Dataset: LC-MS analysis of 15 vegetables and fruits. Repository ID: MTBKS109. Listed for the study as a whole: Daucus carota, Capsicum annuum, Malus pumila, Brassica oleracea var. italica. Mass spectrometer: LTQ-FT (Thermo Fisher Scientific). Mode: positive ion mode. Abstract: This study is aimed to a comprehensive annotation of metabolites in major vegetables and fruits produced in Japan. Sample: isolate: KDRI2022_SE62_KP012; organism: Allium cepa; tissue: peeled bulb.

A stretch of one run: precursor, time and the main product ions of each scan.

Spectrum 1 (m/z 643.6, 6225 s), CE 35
**Vs above 50% of base peak** 335.4
**S 15-50%** 336.5, 585.6
**M 4-15%** 333.5, 337.3, 356.0, 370.9, 464.6, 539.5, 593.6, 594.5, 625.5, 626.6, 643.6
**W below 4%** 308.5, 361.3, 368.3, 471.5, 526.7, 558.9, 572.4, 576.2

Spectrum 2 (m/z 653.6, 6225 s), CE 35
**Vs above 50% of base peak** 281.1, 383.3, 605.3, 623.1
**S 15-50%** 201.1, 205.1, 214.9, 219.0, 327.3, 333.2, 355.2, 369.3, 370.7, 384.3, 389.2, 390.2, 401.2, 402.2, 569.1, 586.8, 636.5
**M 4-15%** 296.8

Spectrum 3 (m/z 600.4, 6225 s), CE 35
**Vs above 50% of base peak** 508.3, 520.3, 551.3, 582.5
**S 15-50%** 273.3, 325.2, 352.3, 425.4, 463.3, 532.3, 533.2, 550.1, 568.0, 581.8
**M 4-15%** 221.1, 237.1, 297.2, 365.5, 366.2, 517.4, 564.2, 569.0

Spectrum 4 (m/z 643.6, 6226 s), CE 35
**Vs above 50% of base peak** 335.5, 336.5
**S 15-50%** 283.3, 327.2, 337.5, 371.0, 447.1, 563.3, 565.0, 577.3, 586.7, 595.1, 626.3, 627.4
**M 4-15%** 309.5, 341.1, 357.3, 363.3, 484.5, 548.9, 598.5, 613.0

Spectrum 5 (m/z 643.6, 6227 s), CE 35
**Vs above 50% of base peak** 335.4
**S 15-50%** 336.4, 625.3
**M 4-15%** 334.5, 356.1, 370.8, 382.7, 560.2, 569.1, 576.2, 585.5, 594.3, 598.1, 625.9
**W below 4%** 308.0, 351.2, 372.1, 430.0, 506.8, 513.2, 515.5, 583.4

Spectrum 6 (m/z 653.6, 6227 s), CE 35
**Vs above 50% of base peak** 355.2, 383.4, 384.4, 605.3
**S 15-50%** 201.1, 215.0, 281.2, 327.2, 333.2, 347.4, 369.3, 389.2, 401.1, 587.4, 623.4, 635.9, 636.7
**M 4-15%** 202.1, 218.9, 351.1, 402.2, 604.1

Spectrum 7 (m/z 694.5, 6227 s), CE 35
**Vs above 50% of base peak** 663.4
**M 4-15%** 607.3, 627.4, 645.5
**W below 4%** 631.3, 644.8, 649.5, 675.4, 676.5

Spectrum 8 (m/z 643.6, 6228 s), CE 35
**Vs above 50% of base peak** 335.3, 336.5, 595.1, 626.3
**S 15-50%** 337.6, 523.2, 558.8, 586.8, 602.3, 609.3, 627.3
**M 4-15%** 280.0, 281.2, 283.4, 309.1, 309.7, 333.4, 469.3, 487.1, 541.3, 585.3, 606.1

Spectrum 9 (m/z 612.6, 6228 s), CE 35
**Vs above 50% of base peak** 563.2, 594.4
**S 15-50%** 227.2, 282.9, 305.4, 355.1, 356.2, 357.0, 371.0, 509.4, 527.4, 531.3, 538.3, 545.3, 549.2, 562.2, 567.5, 581.3, 595.3
**M 4-15%** 223.0, 298.5, 475.2

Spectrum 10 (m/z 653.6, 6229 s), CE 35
**Vs above 50% of base peak** 383.2, 605.3
**S 15-50%** 200.9, 215.0, 281.0, 283.3, 313.0, 333.2, 355.2, 356.3, 373.2, 384.5, 400.9, 406.9, 559.5, 587.4, 623.5, 636.5
**M 4-15%** 229.1, 231.0, 284.2, 371.0

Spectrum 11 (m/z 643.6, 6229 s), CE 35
**Vs above 50% of base peak** 335.3, 336.5, 595.1, 626.4
**S 15-50%** 198.8, 215.1, 249.2, 261.2, 283.4, 327.2, 337.4, 391.0, 419.3, 430.4, 519.1, 555.3, 559.5, 577.0, 586.3, 591.2, 613.2, 627.6

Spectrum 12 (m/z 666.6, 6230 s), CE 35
**Vs above 50% of base peak** 619.3, 622.7
**S 15-50%** 281.0, 310.1, 335.2, 495.5, 552.1, 559.3, 573.4, 583.6, 587.3, 601.5, 605.2, 632.6, 636.5, 637.2, 638.0, 650.4
**M 4-15%** 378.3, 581.0, 598.7, 600.7

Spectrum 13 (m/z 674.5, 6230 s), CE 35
**Vs above 50% of base peak** 655.7, 656.7
**S 15-50%** 283.1, 589.6, 591.4, 596.6, 607.3, 611.4, 614.6, 625.3, 629.0, 630.5
**M 4-15%** 233.1, 241.4, 293.3, 312.8, 327.1, 351.5, 475.4, 518.5, 571.3, 642.7

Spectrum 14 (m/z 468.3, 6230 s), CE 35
**Vs above 50% of base peak** 410.2, 436.1, 450.5
**S 15-50%** 139.1, 174.8, 189.1, 203.3, 231.1, 239.4, 265.2, 307.3, 309.5, 329.3, 408.4, 422.3, 423.0
**M 4-15%** 132.8, 312.1, 320.4, 353.4, 435.1, 440.4

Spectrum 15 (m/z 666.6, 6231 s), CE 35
**Vs above 50% of base peak** 310.3, 601.3, 619.3
**S 15-50%** 406.7, 421.3, 548.1, 583.2, 604.7, 605.6, 618.3, 622.3, 622.9, 633.2, 637.3, 650.3, 651.2
**M 4-15%** 275.4, 349.5, 445.7, 542.5, 587.4, 625.6

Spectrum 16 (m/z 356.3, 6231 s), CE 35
**Vs above 50% of base peak** 268.0, 310.3, 338.2
**S 15-50%** 267.2, 307.3
**M 4-15%** 137.0, 161.9, 182.2, 214.2, 215.2, 223.0, 230.0, 247.5, 258.1, 280.1, 288.9, 297.4, 312.4, 314.2, 315.2, 325.0, 328.9

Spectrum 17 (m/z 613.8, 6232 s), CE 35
**Vs above 50% of base peak** 307.3, 581.9, 595.4
**S 15-50%** 270.1, 327.4, 333.4, 334.4, 335.4, 357.1, 447.2, 510.6, 539.2, 546.1, 550.3, 553.1, 556.9, 564.4, 565.0, 567.8, 575.8, 579.4, 596.5

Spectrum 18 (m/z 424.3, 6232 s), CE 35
**Vs above 50% of base peak** 393.3, 405.4, 406.3
**S 15-50%** 196.1, 374.8, 387.4, 388.6, 390.4, 392.2
**M 4-15%** 120.8, 152.2, 157.2, 195.0, 205.0, 286.0, 290.3, 308.1, 348.2, 350.3, 365.4, 379.1, 396.2

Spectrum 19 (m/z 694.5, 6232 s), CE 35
**Vs above 50% of base peak** 663.3
**M 4-15%** 607.3, 645.3
**W below 4%** 627.4, 631.3, 634.6, 676.4

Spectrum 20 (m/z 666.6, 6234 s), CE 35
**Vs above 50% of base peak** 449.2, 618.2, 622.6, 636.2, 649.4
**S 15-50%** 255.2, 283.4, 285.3, 311.4, 355.1, 480.3, 556.1, 576.3, 598.4, 599.7, 604.3, 608.4, 610.1, 618.8, 621.2, 631.4, 650.5

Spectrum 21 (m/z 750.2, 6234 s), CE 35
**Vs above 50% of base peak** 663.8, 700.4, 718.5, 731.3
**S 15-50%** 284.2, 399.2, 417.5, 438.7, 486.9, 516.8, 599.5, 623.1, 639.6, 659.6, 661.5, 674.4, 689.3, 703.2, 713.6, 714.6, 719.5, 732.6

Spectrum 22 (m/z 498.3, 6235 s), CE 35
**Vs above 50% of base peak** 448.9, 467.4
**S 15-50%** 175.1, 191.2, 224.3, 257.4, 272.1, 284.1, 286.1, 344.3, 355.2, 396.7, 413.4, 435.3, 449.6, 466.6, 480.3
**M 4-15%** 155.1, 239.1, 330.4, 407.6, 454.6

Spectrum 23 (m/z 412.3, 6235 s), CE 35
**Vs above 50% of base peak** 394.3
**S 15-50%** 376.3
**W below 4%** 154.0, 265.2, 346.4, 358.3, 364.3, 381.2

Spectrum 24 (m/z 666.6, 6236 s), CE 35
**Vs above 50% of base peak** 636.4, 649.5
**S 15-50%** 270.6, 347.6, 389.2, 417.2, 467.4, 477.3, 504.9, 521.3, 574.5, 578.9, 603.5, 609.2, 617.5, 618.5, 631.4, 635.2, 650.5
**M 4-15%** 509.2, 548.6, 621.4

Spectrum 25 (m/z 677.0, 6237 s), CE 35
**Vs above 50% of base peak** 627.2, 658.5, 659.5
**S 15-50%** 271.1, 410.8, 421.4, 479.4, 517.4, 531.5, 591.1, 619.4, 631.6, 632.4, 641.2, 645.4
**M 4-15%** 239.1, 329.5, 397.5, 463.3, 509.6, 589.5, 602.4

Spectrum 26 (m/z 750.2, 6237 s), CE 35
**Vs above 50% of base peak** 691.6, 718.5, 731.5
**S 15-50%** 353.2, 454.4, 481.5, 506.1, 515.9, 522.3, 561.4, 661.0, 662.7, 664.4, 665.3, 679.2, 683.5, 685.9, 700.3, 705.7, 713.7, 719.6, 732.5

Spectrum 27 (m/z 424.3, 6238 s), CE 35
**Vs above 50% of base peak** 405.3, 406.3
**S 15-50%** 122.9, 195.0, 196.3, 266.1, 357.3, 358.9, 387.5, 388.5, 392.2, 393.1
**M 4-15%** 138.9, 200.1, 211.7, 269.1, 278.3, 297.4, 307.4, 335.7, 364.2, 378.0

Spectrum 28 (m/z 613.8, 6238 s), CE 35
**Vs above 50% of base peak** 307.2, 582.1, 595.4
**S 15-50%** 221.0, 252.1, 263.1, 306.3, 352.9, 356.3, 364.7, 373.2, 532.2, 546.4, 563.7, 564.7, 567.7, 577.2, 585.4, 596.3
**M 4-15%** 283.3, 308.4, 530.1

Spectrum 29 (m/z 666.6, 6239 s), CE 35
**Vs above 50% of base peak** 649.7
**S 15-50%** 333.0, 343.4, 398.2, 417.2, 459.4, 535.4, 551.4, 574.7, 589.4, 593.2, 600.5, 603.9, 607.7, 609.4, 617.8, 626.4, 632.2, 635.5, 636.4, 648.8, 650.6

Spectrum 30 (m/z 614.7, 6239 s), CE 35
**Vs above 50% of base peak** 307.4, 333.3, 547.3, 565.2, 596.9
**S 15-50%** 309.4, 350.4, 357.0, 375.1, 415.2, 455.2, 529.3, 531.3, 550.7, 557.8, 568.5, 579.3, 583.2, 597.6
**M 4-15%** 194.9, 235.2, 359.1

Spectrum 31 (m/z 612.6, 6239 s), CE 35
**Vs above 50% of base peak** 563.2, 595.1
**S 15-50%** 283.1, 305.4, 356.1, 357.0, 505.3, 545.3, 549.1, 567.1, 581.0, 581.6, 594.3
**M 4-15%** 221.2, 292.4, 355.0, 501.5, 503.1, 514.6, 523.0, 527.5, 547.3

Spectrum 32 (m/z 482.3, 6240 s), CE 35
**Vs above 50% of base peak** 436.3, 451.3, 465.1
**S 15-50%** 139.0, 323.3, 339.3, 342.2, 387.1, 407.8, 421.1, 422.3, 433.0, 463.7
**M 4-15%** 223.1, 242.6, 253.3, 270.4, 271.5, 284.6, 285.5, 415.4, 435.3

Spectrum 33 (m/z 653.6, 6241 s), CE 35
**Vs above 50% of base peak** 383.3
**S 15-50%** 201.1, 355.3, 369.0, 389.4, 586.5, 604.7, 635.0, 636.0
**M 4-15%** 190.8, 205.0, 215.1, 243.2, 257.1, 283.4, 313.3, 341.3, 345.2, 371.3, 401.0, 593.5, 622.5

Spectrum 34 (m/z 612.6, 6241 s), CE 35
**Vs above 50% of base peak** 357.1, 545.4, 563.3, 595.3
**S 15-50%** 305.4, 355.0, 356.1, 401.5, 513.3, 531.2, 549.3, 552.3, 577.4, 580.9, 594.3
**M 4-15%** 269.1, 307.2, 372.7, 406.8, 493.4, 512.5, 522.3

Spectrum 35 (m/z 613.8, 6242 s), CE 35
**Vs above 50% of base peak** 307.4, 553.5, 564.2, 595.3
**S 15-50%** 192.9, 237.2, 283.0, 305.3, 306.3, 333.4, 357.0, 358.3, 359.2, 415.5, 425.3, 478.4, 497.1, 506.4, 567.7, 596.0, 596.6
**M 4-15%** 549.8

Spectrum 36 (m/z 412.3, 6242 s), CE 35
**Vs above 50% of base peak** 394.3
**S 15-50%** 376.3
**M 4-15%** 381.3
**W below 4%** 122.9, 154.0, 159.0, 346.4, 358.3, 362.8, 364.6, 366.2

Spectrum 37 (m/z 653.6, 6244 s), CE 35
**Vs above 50% of base peak** 383.3, 635.5
**S 15-50%** 200.9, 215.0, 341.3, 355.2, 369.4, 389.4, 401.4, 603.2, 604.5
**M 4-15%** 203.0, 219.1, 233.0, 299.1, 313.0, 351.1, 384.4, 533.3, 608.1, 621.1, 634.6

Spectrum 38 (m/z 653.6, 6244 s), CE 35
**Vs above 50% of base peak** 383.2, 384.3
**S 15-50%** 201.1, 219.0, 333.2, 355.2, 371.2, 401.0, 587.3, 591.1, 605.4, 623.2, 636.4
**M 4-15%** 215.1, 257.4, 285.3, 389.3, 561.1, 565.5, 569.3, 619.3, 635.7

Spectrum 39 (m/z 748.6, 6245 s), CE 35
**Vs above 50% of base peak** 689.2, 699.9, 717.3, 729.6, 730.3, 730.9
**S 15-50%** 289.3, 331.4, 337.2, 382.3, 393.3, 465.4, 540.3, 576.6, 635.5, 639.7, 663.6, 667.2, 685.8, 699.1, 702.6, 703.6

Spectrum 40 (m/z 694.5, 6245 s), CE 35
**Vs above 50% of base peak** 663.3
**M 4-15%** 607.2, 645.3
**W below 4%** 627.1, 649.4, 676.2

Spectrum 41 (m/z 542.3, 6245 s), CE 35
**Vs above 50% of base peak** 493.3, 510.7, 523.9
**S 15-50%** 326.6, 327.2, 328.2, 461.4, 475.3, 479.2, 492.3, 511.5, 524.5, 525.2
**M 4-15%** 263.2, 283.1, 296.6, 375.2, 409.3, 436.9, 474.4, 496.3, 497.4

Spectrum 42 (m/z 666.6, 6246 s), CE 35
**Vs above 50% of base peak** 617.4, 635.4
**S 15-50%** 598.8, 599.6, 610.4, 634.5, 647.9, 648.6
**M 4-15%** 251.4, 337.4, 359.6, 395.2, 429.2, 431.2, 499.8, 547.6, 559.6, 585.6, 609.2, 621.7, 631.2, 649.3

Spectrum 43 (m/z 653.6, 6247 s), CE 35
**Vs above 50% of base peak** 383.3
**S 15-50%** 201.0, 215.1, 219.1, 327.3, 333.2, 355.3, 369.3, 373.0, 389.2, 401.3, 586.5, 603.1, 604.4, 621.8, 634.8, 635.6
**M 4-15%** 187.1, 305.2, 322.8, 477.3, 636.4

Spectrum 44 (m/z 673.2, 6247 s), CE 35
**Vs above 50% of base peak** 605.4, 623.2, 655.3
**S 15-50%** 251.2, 329.1, 355.2, 377.2, 479.5, 541.0, 549.6, 565.7, 577.1, 587.1, 589.6, 613.4, 615.6, 641.0, 654.4, 656.2
**M 4-15%** 265.0, 323.4, 541.6

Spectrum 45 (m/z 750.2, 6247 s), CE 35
**Vs above 50% of base peak** 689.4, 731.4
**S 15-50%** 291.2, 409.3, 517.7, 574.7, 575.8, 607.3, 617.4, 650.0, 673.6, 676.1, 679.2, 682.7, 699.8, 701.0, 701.7, 705.8, 713.8, 718.3, 732.6
**M 4-15%** 670.4

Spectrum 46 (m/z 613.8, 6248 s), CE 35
**Vs above 50% of base peak** 307.4, 333.3, 546.1, 595.1, 596.4
**S 15-50%** 291.2, 305.3, 306.8, 349.1, 351.3, 355.1, 358.1, 385.6, 397.3, 416.9, 510.5, 524.3, 532.3, 550.4, 555.4, 564.4, 580.8

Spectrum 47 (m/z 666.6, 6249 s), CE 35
**Vs above 50% of base peak** 617.3, 635.4
**S 15-50%** 599.6, 634.4, 648.5
**M 4-15%** 255.1, 309.3, 352.1, 375.3, 396.5, 429.2, 487.3, 505.2, 555.6, 575.9, 585.6, 603.4, 621.7, 625.9, 630.4, 631.3, 649.4

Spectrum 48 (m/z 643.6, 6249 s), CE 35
**Vs above 50% of base peak** 335.4
**S 15-50%** 336.5, 625.4
**M 4-15%** 308.3, 309.4, 333.5, 334.7, 555.4, 576.2, 594.3, 597.2, 612.1, 626.0, 643.5
**W below 4%** 273.2, 354.8, 372.1, 413.4, 425.4, 475.4, 541.4, 585.6

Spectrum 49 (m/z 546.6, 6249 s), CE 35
**Vs above 50% of base peak** 296.3
**S 15-50%** 297.4, 546.7
**M 4-15%** 294.7, 371.3, 461.3, 479.3, 497.2, 501.4, 515.1, 528.4
**W below 4%** 213.1, 240.2, 282.7, 377.4, 419.5, 483.0, 488.1, 496.6, 503.2, 511.1, 529.5

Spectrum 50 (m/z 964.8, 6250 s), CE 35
**Vs above 50% of base peak** 419.3, 601.7, 653.6, 904.6
**S 15-50%** 335.4, 359.2, 517.5, 581.6, 583.5, 655.5, 671.5, 878.8, 887.3, 903.8, 933.1, 946.2
**M 4-15%** 311.2, 492.4, 610.3, 659.9, 712.3, 844.6

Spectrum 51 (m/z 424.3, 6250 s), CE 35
**Vs above 50% of base peak** 392.1, 405.4, 406.2
**S 15-50%** 168.9, 194.9, 196.1, 199.1, 334.3, 338.1, 347.0, 366.0, 378.4, 387.3, 393.1, 407.2, 409.3
**M 4-15%** 131.0, 133.9, 150.9, 171.0, 364.5, 375.2

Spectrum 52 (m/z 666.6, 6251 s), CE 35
**Vs above 50% of base peak** 617.3, 648.3
**S 15-50%** 476.5, 559.3, 599.5, 603.7, 609.3, 610.3, 634.6, 635.3, 649.4
**M 4-15%** 279.1, 310.6, 335.3, 352.2, 394.0, 447.0, 487.5, 575.5, 585.0, 591.5, 620.8

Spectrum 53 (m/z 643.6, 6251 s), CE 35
**Vs above 50% of base peak** 335.4
**S 15-50%** 336.5, 625.6
**M 4-15%** 277.2, 308.5, 309.4, 317.4, 327.3, 334.5, 337.5, 363.2, 383.3, 562.2, 569.4, 576.5, 581.5, 585.5, 594.2, 599.3, 607.3, 626.7, 643.4

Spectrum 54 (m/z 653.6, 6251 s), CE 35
**Vs above 50% of base peak** 355.2, 383.4, 384.3, 605.2, 623.4
**S 15-50%** 201.0, 216.1, 219.0, 281.1, 299.3, 347.4, 356.2, 369.2, 389.4, 401.3, 407.0, 569.5, 577.3, 587.1, 591.3, 636.6, 637.3

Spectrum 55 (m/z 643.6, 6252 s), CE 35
**Vs above 50% of base peak** 335.4, 336.3
**S 15-50%** 337.4, 559.4, 577.4, 586.0, 595.2, 613.1, 626.2, 627.4
**M 4-15%** 191.1, 201.1, 299.2, 327.0, 357.0, 373.2, 385.2, 547.4, 557.5, 586.8, 598.4, 608.7

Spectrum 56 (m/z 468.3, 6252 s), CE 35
**Vs above 50% of base peak** 239.2, 240.2, 419.3, 436.1, 437.3, 450.4
**S 15-50%** 235.1, 265.3, 295.4, 306.0, 323.3, 344.4, 364.5, 380.3, 391.2, 449.2
**M 4-15%** 177.1, 254.3, 298.1, 408.4, 423.3, 451.4

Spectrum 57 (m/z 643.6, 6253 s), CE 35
**Vs above 50% of base peak** 335.3
**S 15-50%** 336.3
**M 4-15%** 356.2, 434.5, 585.7, 594.4, 625.8, 626.8, 643.5
**W below 4%** 251.3, 281.1, 308.5, 372.1, 445.8, 487.2, 500.0, 513.5, 558.5, 573.3, 586.3, 599.4, 612.3

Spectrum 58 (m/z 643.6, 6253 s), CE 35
**Vs above 50% of base peak** 335.4, 336.5
**S 15-50%** 337.3, 594.9, 613.1, 626.6
**M 4-15%** 181.2, 192.9, 216.9, 310.7, 372.5, 444.3, 477.3, 511.3, 519.4, 527.6, 559.2, 561.7, 577.4, 581.2, 608.6, 627.6

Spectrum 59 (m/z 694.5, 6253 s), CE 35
**Vs above 50% of base peak** 663.3
**M 4-15%** 607.3, 645.5
**W below 4%** 627.3, 631.3, 644.7, 676.5

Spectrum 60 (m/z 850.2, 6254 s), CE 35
**Vs above 50% of base peak** 355.1, 491.2, 513.3, 800.3, 831.8
**S 15-50%** 397.4, 449.2, 530.4, 577.4, 648.3, 660.5, 661.6, 703.3, 751.5, 775.6, 783.9, 788.9, 791.9, 796.2, 804.6, 814.9, 818.3
